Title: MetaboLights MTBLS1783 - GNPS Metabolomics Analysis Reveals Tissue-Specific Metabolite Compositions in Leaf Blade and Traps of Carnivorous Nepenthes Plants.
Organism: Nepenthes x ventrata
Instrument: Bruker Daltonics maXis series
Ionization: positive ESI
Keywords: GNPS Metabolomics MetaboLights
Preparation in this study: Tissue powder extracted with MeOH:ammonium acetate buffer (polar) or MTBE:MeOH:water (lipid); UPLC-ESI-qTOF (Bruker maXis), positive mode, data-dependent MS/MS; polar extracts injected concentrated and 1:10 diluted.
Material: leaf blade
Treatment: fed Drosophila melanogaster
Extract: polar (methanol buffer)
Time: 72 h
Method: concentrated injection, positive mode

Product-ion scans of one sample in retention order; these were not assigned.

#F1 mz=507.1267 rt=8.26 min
peak_mz,height (%)
153.0144,7
181.0453,5
222.2690,5
232.2435,5
317.0814,56
318.0797,17
344.0848,5
345.0749,100
345.1341,7
345.2101,5
346.0794,22
346.1155,6
347.0831,9
507.1282,21

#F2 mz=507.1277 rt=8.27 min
peak_mz,height (%)
119.0478,8
139.0363,4
245.7574,5
257.1195,7
309.2661,5
317.0827,68
318.0846,10
319.0804,4
327.1336,4
345.0753,100
345.1181,5
346.0757,14
347.0794,7
402.0648,4
507.1313,8

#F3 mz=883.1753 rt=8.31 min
peak_mz,height (%)
123.0430,31
139.0377,24
151.0355,13
152.0423,15
153.0167,100
155.0229,11
163.0392,13
229.0512,16
247.0598,43
271.0595,42
275.0559,12
295.0613,25
303.0473,12
331.0416,14
441.0826,29
442.0925,12
563.1240,13
883.1833,12

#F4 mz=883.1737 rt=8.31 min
peak_mz,height (%)
123.0453,19
153.0182,100
153.0519,7
154.0233,11
155.0236,14
247.0613,23
271.0607,59
272.0655,11
283.0682,14
295.0609,10
300.0603,7
331.0479,9
374.0531,9
387.9867,10
409.0942,18
421.0900,21
441.0832,45
712.1441,13

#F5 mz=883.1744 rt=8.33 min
peak_mz,height (%)
123.0424,31
127.0383,6
153.0175,100
153.0376,6
154.0223,9
247.0619,21
259.0587,5
271.0599,30
272.0639,7
287.0549,9
295.0570,11
299.0562,7
331.0471,11
409.0864,6
411.1106,7
422.1005,6
441.0804,15
563.1194,6

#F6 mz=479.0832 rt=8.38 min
peak_mz,height (%)
71.0109,5
83.0151,8
99.0065,5
103.0390,5
131.0362,5
159.0301,11
190.9603,6
191.1066,5
212.9896,5
253.0845,5
257.0356,5
258.0631,5
303.0500,100
304.0528,12
317.0666,18
317.0910,5
428.0939,7
465.1110,6

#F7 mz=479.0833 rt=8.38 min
peak_mz,height (%)
68.9974,6
71.0115,7
73.0427,5
85.0290,8
95.0494,5
113.0242,6
123.0425,6
159.0260,5
200.2374,6
237.0533,5
253.0767,6
284.8711,7
285.0376,5
291.0660,5
303.0492,100
304.0570,15
317.0637,10
354.0681,7

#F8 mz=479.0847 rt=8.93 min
peak_mz,height (%)
71.0103,9
113.0252,19
121.0307,8
131.0348,11
151.0411,7
151.0760,22
152.0422,11
157.0505,7
239.0706,7
302.0406,13
303.0512,100
303.0930,6
304.0482,18
305.0580,11
307.0966,6
317.0617,10
327.0827,6
445.3240,7

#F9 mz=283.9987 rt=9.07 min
peak_mz,height (%)
105.0304,15
131.0493,71
196.9725,17
218.9732,25
231.9794,58
232.9876,35
241.9770,40
242.9827,27
244.9874,34
245.9591,28
255.9823,15
257.9712,31
260.9833,100
261.9950,25
270.9762,57
271.9881,22
274.9639,33
278.9968,26

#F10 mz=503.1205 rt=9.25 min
peak_mz,height (%)
97.0292,6
207.0643,7
251.0676,24
269.0833,10
272.0622,6
275.8498,6
279.0651,52
280.0662,20
282.0535,17
297.0734,6
323.0493,11
326.0446,6
340.1182,15
340.2037,6
341.0642,100
341.1295,7
342.0656,24
503.1142,27

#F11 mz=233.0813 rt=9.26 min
peak_mz,height (%)
115.0527,6
116.0687,11
117.0683,14
127.0526,7
131.0503,6
133.0990,10
144.0579,4
145.0646,15
147.0439,8
148.0461,16
155.0601,21
159.0823,8
176.0477,16
191.0712,100
191.1113,7
192.0711,41

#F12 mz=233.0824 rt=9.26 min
peak_mz,height (%)
75.0242,9
77.0401,7
89.0005,6
102.0472,14
117.0741,9
145.0649,12
147.0443,14
147.0792,9
148.0466,6
156.0674,9
158.0385,8
173.0594,7
176.0439,22
178.0559,8
189.1660,6
191.0700,100
192.0723,33
193.0671,7

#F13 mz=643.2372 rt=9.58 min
peak_mz,height (%)
139.0388,18
153.0149,11
167.0700,54
168.0742,14
177.0499,10
181.0500,100
181.0879,11
193.0493,14
210.0871,10
235.0960,20
253.0538,9
325.1147,12
357.1295,9
415.1403,9
417.1509,16
418.1590,19
453.1427,11
643.2328,25

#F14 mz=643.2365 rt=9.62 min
peak_mz,height (%)
123.0429,9
145.0648,9
155.0671,11
159.0835,9
167.0706,100
173.0611,18
174.0631,11
177.0503,12
181.0501,70
182.0592,9
191.0700,10
210.1538,10
326.1161,10
344.1261,9
387.1512,12
417.1472,23
418.1627,19
643.2414,28

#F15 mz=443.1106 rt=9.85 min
peak_mz,height (%)
105.0711,12
139.0382,42
139.1110,15
147.0459,22
151.0749,25
153.0168,26
179.1020,12
189.0941,12
205.1625,14
217.0590,19
221.1200,18
263.0715,14
272.0640,18
273.0049,15
291.0661,100
292.0738,25
331.0442,17
443.1092,58

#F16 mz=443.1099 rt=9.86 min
peak_mz,height (%)
123.0441,10
147.0428,14
151.0773,15
153.0170,36
154.0228,10
165.0210,9
165.0964,8
177.0902,9
179.0323,9
271.0568,10
279.0731,9
289.1143,9
291.0640,100
292.0706,17
305.0782,10
326.1115,10
332.0519,13
443.1125,38

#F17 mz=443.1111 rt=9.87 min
peak_mz,height (%)
123.0472,9
123.0823,8
125.0598,8
125.1228,7
128.0448,7
139.0382,8
147.0443,11
151.0738,14
153.0162,24
179.0313,8
234.0655,6
237.0530,12
263.0695,18
271.0590,11
291.0647,100
292.0771,14
293.0747,7
443.1120,15

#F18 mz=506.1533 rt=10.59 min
peak_mz,height (%)
97.0311,7
109.0992,7
163.0762,7
172.0499,8
181.0521,8
204.0813,7
301.0865,15
305.9049,8
330.0781,8
331.0921,10
343.0977,100
344.1066,90
344.1501,10
344.9958,8
345.1094,35
346.1127,10
347.1179,7
480.0008,6

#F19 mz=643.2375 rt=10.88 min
peak_mz,height (%)
145.0314,11
147.0421,12
167.0693,100
173.0620,43
175.0710,10
181.0473,34
191.0669,9
203.0629,15
203.9006,14
233.0780,17
263.0935,8
293.0765,8
340.1287,8
350.1550,11
385.1315,9
387.1447,15
415.1380,9
417.1520,47

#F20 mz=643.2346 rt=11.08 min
peak_mz,height (%)
131.0476,9
154.0570,8
161.0583,15
162.0650,10
167.0704,100
168.0735,29
173.0603,30
181.0533,27
182.0534,9
191.0673,9
207.0625,10
209.0755,10
233.0824,16
235.0980,22
355.1229,9
387.1438,13
417.1578,44
418.1591,19

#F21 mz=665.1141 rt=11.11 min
peak_mz,height (%)
71.0137,13
87.0426,10
113.0249,13
114.0249,9
120.0891,11
137.0225,11
266.1745,10
321.0390,48
322.0475,12
334.8184,8
335.0572,30
336.0532,13
440.2075,7
475.0684,10
488.0947,17
489.0830,100
490.0914,23
503.3403,8

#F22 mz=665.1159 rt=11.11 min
peak_mz,height (%)
83.0115,8
139.0437,7
159.0281,8
161.0638,9
191.0684,11
295.1058,7
321.0398,31
322.0504,18
332.0990,7
335.0562,38
336.0639,12
353.0619,9
419.1526,10
425.0627,8
488.7179,7
489.0862,100
490.0826,21
491.0950,9

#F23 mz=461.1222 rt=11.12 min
peak_mz,height (%)
79.0559,12
97.1038,11
119.0463,17
123.0411,15
130.0715,10
139.0728,12
147.0431,25
151.0747,100
191.1069,31
238.1404,12
251.0661,13
264.0779,22
280.0711,10
291.0693,37
309.0919,13
443.1166,50
443.3157,15
444.1108,13

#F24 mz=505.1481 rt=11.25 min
peak_mz,height (%)
79.0529,7
125.8852,6
138.0610,8
153.0691,7
181.0833,6
279.0865,4
290.2210,9
300.0742,7
317.0776,17
328.0711,9
331.0489,6
339.0476,6
343.0967,100
344.1002,24
345.0695,9
346.0936,5
348.2330,6
372.0991,9

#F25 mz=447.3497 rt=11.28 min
peak_mz,height (%)
56.0487,8
57.0686,7
92.0567,9
105.0729,13
107.0825,7
123.0775,8
151.0749,100
152.0751,10
158.0672,6
159.0802,7
161.0945,18
167.0938,8
175.1095,6
191.1007,9
205.1207,24
265.2467,7
268.0959,7
293.0689,10

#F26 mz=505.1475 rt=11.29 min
peak_mz,height (%)
317.0819,5
343.0963,100
344.0997,17
345.0720,4
345.1009,4
505.1456,10

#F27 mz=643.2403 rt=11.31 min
peak_mz,height (%)
137.0611,10
167.0686,56
168.0715,11
173.0584,21
180.0457,10
181.0481,44
205.0868,11
225.0715,14
233.0805,12
261.0835,12
266.1070,9
293.0544,9
341.1434,10
407.1332,9
417.1549,100
418.1443,20
613.2468,13
643.2343,23

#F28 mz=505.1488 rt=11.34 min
peak_mz,height (%)
147.9641,11
163.0386,9
204.0804,8
265.0874,6
280.1120,9
287.1048,9
300.0772,7
315.1036,8
317.0816,16
318.0815,8
343.0957,100
343.1610,7
344.1008,33
345.0740,38
345.1034,13
346.0793,6
400.0789,9
445.2898,9

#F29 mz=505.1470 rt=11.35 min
peak_mz,height (%)
99.0808,11
161.0591,23
217.0938,13
239.0862,12
308.0567,9
317.0815,57
342.0993,11
343.0976,100
343.2985,9
344.0993,55
345.0425,10
345.0754,74
345.1049,27
346.0779,10
417.0870,9
428.0825,12
469.1023,10
505.1443,21

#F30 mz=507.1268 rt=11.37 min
peak_mz,height (%)
153.0718,5
205.0617,4
217.0788,4
287.0781,6
294.0859,6
301.0812,5
317.0775,36
318.0836,18
343.0950,19
344.1002,17
345.0750,100
345.1195,5
346.0778,25
346.1124,7
347.0852,6
397.2812,5
439.1341,5
507.1281,20

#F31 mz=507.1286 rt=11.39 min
peak_mz,height (%)
181.0533,5
191.0594,5
300.0907,4
317.0817,62
318.0834,5
318.2264,5
343.0962,5
345.0756,100
346.0799,16
507.1283,18

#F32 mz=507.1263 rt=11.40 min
peak_mz,height (%)
189.0534,5
213.0473,5
293.1193,4
317.0791,30
317.1129,4
323.6573,4
343.0991,8
345.0746,100
346.0760,18
347.0826,6
379.1778,4
507.1313,17

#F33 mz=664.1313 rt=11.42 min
peak_mz,height (%)
85.0241,10
103.0529,11
153.0244,12
163.0401,9
167.0714,8
181.0487,11
289.0487,10
321.0909,9
459.1593,9
460.0992,11
472.8224,9
488.0967,100
489.0977,84
489.2043,8
490.0876,9
501.3167,12
502.3185,14
664.1324,23

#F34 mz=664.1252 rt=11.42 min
peak_mz,height (%)
59.9274,7
86.0338,7
113.0217,5
150.0685,4
153.0171,6
261.0768,4
301.0245,5
336.0877,5
386.1287,6
389.0501,6
431.1736,4
459.1673,5
486.0862,6
488.0979,100
489.1000,26
490.0991,7
491.1198,4
584.2720,5

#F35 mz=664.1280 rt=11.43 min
peak_mz,height (%)
213.0780,4
288.0487,5
488.0972,100
489.0986,22
490.1066,8
502.3266,9
664.1296,19

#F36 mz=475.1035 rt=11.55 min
peak_mz,height (%)
69.0720,7
79.0519,9
96.0528,6
123.0438,19
165.0914,11
167.0665,8
197.0587,7
268.0690,8
280.0702,7
293.2162,7
294.0518,13
295.0598,100
296.0589,19
311.0531,7
323.0543,51
373.2342,8
447.1062,10
475.1021,47

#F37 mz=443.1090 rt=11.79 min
peak_mz,height (%)
71.0850,9
85.0677,13
143.0290,11
147.0452,16
151.0766,41
153.0190,35
165.0931,14
185.0939,12
237.0857,9
238.0580,9
251.0667,13
255.1760,11
263.0676,11
264.0748,16
281.0732,10
291.0651,100
292.0645,21
443.1119,25

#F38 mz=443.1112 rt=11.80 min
peak_mz,height (%)
69.0689,12
138.0681,14
139.0387,28
147.0506,10
151.0727,26
153.0183,16
154.0211,14
173.1407,11
212.0387,11
235.0741,10
237.0550,22
263.0687,18
271.0622,12
277.0620,11
291.0650,100
292.0698,13
305.0916,10
443.1091,55

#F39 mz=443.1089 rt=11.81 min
peak_mz,height (%)
121.1033,9
123.0424,21
139.0670,10
147.0438,10
151.0738,18
152.0920,10
153.0166,10
159.1195,12
168.0688,11
177.0907,10
262.0634,10
263.0765,9
264.0760,13
290.9775,11
291.0640,100
291.1446,10
292.0692,42
443.1125,25

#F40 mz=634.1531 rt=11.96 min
peak_mz,height (%)
148.0549,5
273.0408,9
278.9731,6
280.0655,9
281.0757,5
290.0823,8
305.0455,12
316.0547,11
334.1711,5
336.0956,8
424.1070,7
459.0979,6
470.0747,5
488.0990,100
489.0202,7
489.0867,17
489.1133,17
527.1075,7

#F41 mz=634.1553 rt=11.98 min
peak_mz,height (%)
153.0175,6
163.0398,7
187.0593,11
189.0751,11
207.0683,7
238.0533,8
274.0458,9
294.0791,7
312.0804,8
334.0680,7
446.2083,9
460.0995,7
471.0905,7
488.0976,100
489.1026,31
489.1641,9
535.2637,8
634.1546,10

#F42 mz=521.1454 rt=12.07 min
peak_mz,height (%)
133.0271,8
133.0990,8
176.0495,10
181.0464,11
183.0446,8
200.0702,10
220.0661,9
221.1115,8
235.0631,10
316.0785,10
317.0818,35
318.0829,20
343.0921,9
359.0893,100
360.0958,21
361.1012,10
410.1335,12
419.0733,8

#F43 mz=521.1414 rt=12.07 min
peak_mz,height (%)
105.0340,9
137.0614,11
189.1197,10
191.0685,9
210.0796,9
225.8795,11
235.0605,9
253.0168,9
315.1034,10
316.1029,16
317.0816,100
318.0779,34
331.1072,8
343.0902,14
359.0912,90
360.0950,35
445.0934,10
521.1435,15

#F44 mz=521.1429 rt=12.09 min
peak_mz,height (%)
137.0616,6
155.0630,6
167.0709,7
181.0499,9
187.0741,6
254.1024,7
273.0717,6
316.0770,9
317.0800,100
317.1229,6
318.0846,12
331.0942,13
342.1129,8
345.1619,6
359.0894,53
360.0957,27
361.1005,6
366.1765,8

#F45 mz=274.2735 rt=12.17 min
peak_mz,height (%)
57.0693,14
88.0761,14
103.0568,8
119.0136,11
181.0763,10
203.0132,8
203.1794,8
215.0330,16
274.2766,100

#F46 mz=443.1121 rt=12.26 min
peak_mz,height (%)
62.0396,12
99.0779,8
105.0677,9
119.0511,8
139.0407,7
143.0366,10
151.0751,14
153.0184,8
154.0151,8
177.0465,9
237.0530,10
251.0701,9
263.0666,27
279.0684,8
291.0656,100
292.0772,29
335.1252,9
443.1151,17

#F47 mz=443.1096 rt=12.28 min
peak_mz,height (%)
81.0723,9
151.0726,24
153.0181,12
154.0203,10
163.0752,9
179.0370,11
193.0842,9
207.0636,11
236.0866,10
248.0872,9
251.0676,10
263.0675,18
277.0471,12
291.0657,100
292.0720,43
293.0775,10
379.1019,9
443.1136,17

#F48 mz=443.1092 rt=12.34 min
peak_mz,height (%)
91.0579,10
119.0498,15
123.0445,10
147.0427,13
151.0750,8
151.1040,10
153.0203,16
160.1251,8
165.0562,16
169.0447,10
178.0761,8
190.0740,10
237.0607,9
272.0609,10
291.0659,100
292.0721,21
293.0839,13
443.1082,41

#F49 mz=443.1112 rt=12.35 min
peak_mz,height (%)
119.0470,8
123.0400,7
147.0425,19
179.0403,5
209.0591,6
210.0686,9
235.0721,5
251.0689,10
263.0702,20
271.0641,7
278.0578,8
279.0717,8
291.0639,100
292.0706,21
292.1257,6
293.0586,5
321.0869,7
443.1136,34

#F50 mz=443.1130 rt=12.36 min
peak_mz,height (%)
123.0428,7
140.0425,6
147.0456,5
151.0743,11
153.0162,7
165.0499,5
187.1186,5
220.0519,5
250.0651,5
263.0691,8
264.0784,7
279.0664,8
291.0640,100
292.0682,27
293.0774,5
321.0756,8
324.0695,7
443.1150,28

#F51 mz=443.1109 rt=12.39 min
peak_mz,height (%)
123.0430,16
147.0460,12
151.0734,7
153.0189,11
165.0549,5
191.1069,5
204.9212,4
206.0709,4
237.0508,5
263.0689,13
265.0843,7
266.0861,4
291.0655,100
292.0699,32
293.0797,10
443.1130,36

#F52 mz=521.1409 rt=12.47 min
peak_mz,height (%)
108.0456,12
123.0695,11
132.0531,12
133.0280,10
135.1267,6
266.1076,5
295.1012,12
316.0751,18
317.0792,100
318.0880,8
319.8976,5
331.0990,10
359.0919,97
360.0927,10
361.0917,9
362.1070,7
380.7748,14
521.1414,8

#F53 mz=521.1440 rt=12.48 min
peak_mz,height (%)
85.0293,8
91.0574,11
135.1154,8
151.0772,11
191.0762,9
219.0118,9
317.0448,9
317.0839,81
318.0846,27
319.0957,7
329.0840,9
330.0963,8
332.1021,9
355.0607,7
359.0931,100
359.1633,10
360.0901,22
521.1431,21

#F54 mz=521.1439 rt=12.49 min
peak_mz,height (%)
109.0603,7
151.1033,6
203.0953,7
229.1189,4
249.7285,9
281.2196,5
316.0755,9
317.0815,100
318.0833,32
319.0877,10
331.0988,22
332.1095,5
333.9797,5
359.0907,63
360.0994,22
400.0638,6
488.2760,5
519.0896,7

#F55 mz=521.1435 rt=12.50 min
peak_mz,height (%)
178.0572,5
190.0681,4
237.2015,4
268.2382,6
316.0727,32
316.1427,4
317.0809,100
318.0838,19
319.0898,8
331.0948,16
339.1187,5
359.0905,89
360.0944,15
361.0880,5
371.1081,4
411.1563,6
519.0925,4
521.1436,10

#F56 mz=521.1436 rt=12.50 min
peak_mz,height (%)
109.0622,4
167.0669,5
279.0605,4
292.0437,5
316.0651,6
317.0821,100
318.0868,12
319.0866,5
328.0720,5
331.0953,9
359.0910,85
360.0992,18
462.1302,6

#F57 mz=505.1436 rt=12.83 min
peak_mz,height (%)
83.0581,7
165.0900,7
173.0922,6
174.1262,5
175.0769,7
181.0471,5
205.1051,5
264.2894,10
316.1078,4
327.2513,6
343.0981,100
344.1012,28
345.1075,14
352.0494,4
463.1798,5
482.1420,5

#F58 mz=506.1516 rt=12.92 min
peak_mz,height (%)
119.0523,9
180.0809,8
221.0310,7
316.1299,6
317.0833,4
329.0918,7
331.0901,6
342.8389,4
343.0978,100
344.1035,32
345.0621,9
345.0990,5
346.1109,5
388.9793,4
395.2763,4
447.0659,7
479.0883,8
506.1501,7

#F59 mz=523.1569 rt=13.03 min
peak_mz,height (%)
69.0345,9
257.0969,9
304.1075,11
333.1136,29
334.0620,10
335.4137,10
344.1033,15
346.0785,9
347.0889,9
359.0980,28
359.2245,14
360.0997,100
360.2184,13
361.1058,86
361.1433,9
361.2236,9
362.1076,40
486.3537,9

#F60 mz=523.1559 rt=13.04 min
peak_mz,height (%)
85.0297,6
189.0512,6
227.0668,8
273.9594,6
287.0569,7
290.0935,8
315.1004,6
319.0956,9
333.1110,7
343.0958,12
346.0800,11
359.0958,24
359.2165,6
360.0965,74
360.1558,6
361.1067,100
362.1113,8
521.2679,9

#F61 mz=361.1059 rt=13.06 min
peak_mz,height (%)
70.0644,9
91.0550,10
103.0542,10
167.0637,10
226.0598,9
255.0774,8
272.1080,9
291.1002,9
297.0888,13
300.0700,16
302.0894,8
313.0569,8
315.1022,10
316.1093,13
317.0775,15
343.0966,18
346.0800,16
361.1057,100

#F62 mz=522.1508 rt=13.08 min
peak_mz,height (%)
62.0336,4
85.0268,8
315.1020,9
317.0878,6
319.0949,9
332.1080,4
333.1147,19
334.1068,4
343.0955,10
344.1038,9
346.0869,14
359.0909,28
360.0977,100
361.1055,96
361.1833,5
362.1112,17

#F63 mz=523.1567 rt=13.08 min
peak_mz,height (%)
305.1125,7
315.1043,14
317.0804,5
319.0935,7
333.1119,17
343.0940,9
344.0995,16
345.1039,5
346.0847,14
347.0817,5
359.0901,18
360.0983,72
361.1058,100
362.1067,12

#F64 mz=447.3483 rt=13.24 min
peak_mz,height (%)
105.0935,15
108.0589,14
121.1048,15
136.0745,16
151.0735,100
151.0931,14
165.0567,12
169.0717,10
189.1396,6
194.0121,15
227.1849,10
231.1339,7
239.1605,9
246.0321,10
326.0684,6
411.3365,10
429.3459,10

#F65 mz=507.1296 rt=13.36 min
peak_mz,height (%)
143.1344,7
166.9627,9
317.0810,56
318.0873,20
325.1643,10
343.0981,5
344.0955,17
345.0726,100
346.0787,25
346.8882,5
347.0974,5
390.0995,9
491.2773,8
505.1046,6

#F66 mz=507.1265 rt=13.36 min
peak_mz,height (%)
223.0837,11
270.9683,8
292.7337,6
308.1299,8
317.0822,32
318.0900,6
318.1508,8
343.0949,8
344.1003,10
345.0724,100
346.0779,33
347.0757,8
401.0490,7
507.1288,5

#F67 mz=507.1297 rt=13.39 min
peak_mz,height (%)
113.0576,8
147.1189,6
209.0741,6
215.0832,6
229.0115,6
233.1560,5
234.9997,6
275.0569,9
317.0808,67
318.0851,10
337.0797,6
343.0954,6
344.1103,5
345.0751,100
346.0784,15
346.1177,6
347.0843,7
398.0690,6

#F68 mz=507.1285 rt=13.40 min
peak_mz,height (%)
317.0802,20
344.1178,6
345.0770,100
346.0788,30
347.0850,9

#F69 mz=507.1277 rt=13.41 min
peak_mz,height (%)
317.0772,14
318.0768,6
343.1023,7
344.1042,4
345.0759,100
346.0797,21
507.1302,10

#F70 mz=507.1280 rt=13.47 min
peak_mz,height (%)
259.9306,4
317.0812,39
318.0854,8
345.0751,100
346.0827,27
347.0822,5

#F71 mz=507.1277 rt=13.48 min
peak_mz,height (%)
317.0806,34
318.0815,10
345.0755,100
346.0785,18
347.0841,5
507.1265,6

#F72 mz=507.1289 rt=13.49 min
peak_mz,height (%)
317.0807,42
318.0821,6
344.1069,5
345.0746,100
345.1085,5
346.0811,27
507.1270,4

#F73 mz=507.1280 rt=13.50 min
peak_mz,height (%)
317.0822,33
318.0844,5
344.1049,7
345.0763,100
346.0781,20
347.0798,8
507.1253,4

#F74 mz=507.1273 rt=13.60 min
peak_mz,height (%)
317.0793,33
318.0829,8
345.0757,100
346.0794,21
507.1304,5
